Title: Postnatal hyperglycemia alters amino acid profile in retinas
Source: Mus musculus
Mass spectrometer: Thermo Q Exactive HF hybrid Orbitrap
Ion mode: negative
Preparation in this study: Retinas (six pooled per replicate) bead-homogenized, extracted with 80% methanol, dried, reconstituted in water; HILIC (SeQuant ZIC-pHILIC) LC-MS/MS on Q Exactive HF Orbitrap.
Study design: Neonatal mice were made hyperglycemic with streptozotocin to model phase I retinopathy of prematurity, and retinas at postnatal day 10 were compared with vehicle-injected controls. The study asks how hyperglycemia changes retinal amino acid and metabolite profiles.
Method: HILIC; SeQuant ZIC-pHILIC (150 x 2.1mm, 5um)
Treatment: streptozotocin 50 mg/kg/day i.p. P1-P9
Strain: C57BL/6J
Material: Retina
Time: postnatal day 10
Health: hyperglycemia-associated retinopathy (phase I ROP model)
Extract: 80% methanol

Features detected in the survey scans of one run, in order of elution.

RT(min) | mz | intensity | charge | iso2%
18.77 | 262.9071 | 5.4e4 | - | -
18.77 | 174.9539 | 4.6e4 | - | -
18.79 | 196.9348 | 2.2e4 | - | -
18.81 | 180.9572 | 1.9e4 | - | -
18.86 | 98.9657 | 2.1e4 | - | -
18.91 | 94.9625 | 2.8e4 | - | -
18.91 | 194.9390 | 2.2e4 | - | -
18.93 | 94.9965 | 2.1e4 | - | -
18.95 | 93.0177 | 4.4e4 | - | -
18.95 | 92.0242 | 2.9e4 | - | -
19.02 | 114.9351 | 5.5e4 | - | -
19.05 | 351.0097 | 2.1e4 | - | -
19.05 | 91.0368 | 1.9e4 | - | -
19.07 | 357.0267 | 4.6e4 | - | -
19.11 | 327.0312 | 2.1e4 | - | -
19.11 | 170.9960 | 1.9e4 | - | -
19.14 | 319.0631 | 1.8e5 | 1 | 8
19.14 | 251.0621 | 7.3e4 | - | -
19.14 | 93.0177 | 4.8e4 | - | -
19.16 | 313.1855 | 1.2e5 | 1 | -
19.16 | 106.0398 | 6.5e4 | - | -
19.16 | 219.0657 | 5.8e4 | 1 | -
19.16 | 169.0973 | 5.4e4 | - | -
19.16 | 241.0856 | 2.7e4 | - | -
19.16 | 353.1781 | 1.8e4 | - | -
19.18 | 237.1240 | 5.8e4 | 1 | -
19.18 | 154.0611 | 4.4e4 | - | -
19.18 | 146.0941 | 2.3e4 | - | -
19.18 | 287.0293 | 2.0e4 | - | -
19.18 | 91.0050 | 1.9e4 | - | -
19.20 | 238.8912 | 1.7e5 | - | -
19.20 | 229.0800 | 9.9e4 | 1 | -
19.20 | 291.0548 | 6.8e4 | 1 | -
19.20 | 287.0387 | 3.6e4 | - | -
19.20 | 419.1499 | 2.6e4 | 1 | -
19.20 | 91.0388 | 2.3e4 | - | -
19.22 | 147.0288 | 4.2e4 | - | -
19.22 | 285.0379 | 3.7e4 | - | -
19.22 | 260.8733 | 3.4e4 | - | -
19.22 | 145.0663 | 3.2e4 | - | -
19.25 | 265.0568 | 7.9e4 | - | -
19.25 | 230.0752 | 3.7e4 | - | -
19.27 | 145.1283 | 3.8e4 | - | -
19.27 | 94.9959 | 3.0e4 | - | -
19.27 | 91.0363 | 2.0e4 | - | -
19.31 | 93.0177 | 4.7e4 | - | -
19.34 | 118.9170 | 4.3e4 | - | -
19.38 | 158.9243 | 5.7e4 | - | -
19.38 | 91.0385 | 2.2e4 | - | -
19.38 | 391.0024 | 2.1e4 | - | -
19.45 | 93.0177 | 4.1e4 | - | -
19.45 | 340.8397 | 3.6e4 | - | -
19.52 | 91.0382 | 2.0e4 | - | -
19.56 | 194.9390 | 2.3e4 | - | -
19.65 | 94.9630 | 2.7e4 | - | -
19.68 | 334.8961 | 2.6e4 | - | -
19.70 | 117.9275 | 2.1e4 | - | -
19.72 | 294.9033 | 3.9e4 | - | -
19.77 | 92.0242 | 2.8e4 | - | -
19.77 | 94.9964 | 2.8e4 | - | -
19.77 | 264.9081 | 2.7e4 | - | -
19.77 | 194.9390 | 2.1e4 | - | -
19.79 | 192.9188 | 2.4e4 | - | -
19.79 | 152.9260 | 1.8e4 | - | -
19.84 | 398.8243 | 2.6e4 | - | -
19.87 | 194.9390 | 2.1e4 | - | -
19.89 | 93.0177 | 4.3e4 | - | -
19.93 | 154.9463 | 9.3e4 | - | -
19.96 | 232.9242 | 6.4e4 | - | -
19.98 | 173.9566 | 7.6e4 | 1 | -
19.98 | 174.1005 | 2.1e4 | - | -
20.00 | 93.0177 | 4.6e4 | - | -
20.05 | 147.0288 | 3.8e4 | - | -
20.05 | 385.0330 | 1.8e4 | - | -
20.07 | 196.0888 | 2.1e4 | - | -
20.09 | 279.0683 | 3.9e4 | - | -
20.11 | 315.0450 | 2.7e4 | - | -
20.14 | 369.1977 | 8.4e4 | - | -
20.14 | 293.0630 | 4.2e4 | - | -
20.14 | 174.1005 | 3.7e4 | - | -
20.14 | 391.1800 | 3.4e4 | - | -
20.14 | 94.9959 | 3.0e4 | - | -
20.14 | 173.1440 | 2.6e4 | - | -
20.14 | 271.0811 | 2.0e4 | - | -
20.16 | 347.2159 | 4.5e4 | - | -
20.16 | 229.0613 | 3.7e4 | - | -
20.16 | 92.0242 | 2.9e4 | - | -
20.16 | 138.0923 | 2.7e4 | - | -
20.16 | 335.0260 | 2.6e4 | - | -
20.18 | 301.0503 | 7.7e4 | 1 | -
20.18 | 257.0864 | 6.0e4 | - | -
20.18 | 178.0589 | 5.2e4 | - | -
20.18 | 93.0177 | 4.9e4 | - | -
20.18 | 156.0768 | 2.9e4 | - | -
20.18 | 379.2061 | 2.5e4 | - | -
20.18 | 341.0428 | 2.3e4 | - | -
20.18 | 91.0389 | 2.3e4 | - | -
20.18 | 245.0867 | 2.0e4 | - | -
20.20 | 235.0783 | 1.3e5 | - | -
20.20 | 258.0816 | 3.7e4 | - | -
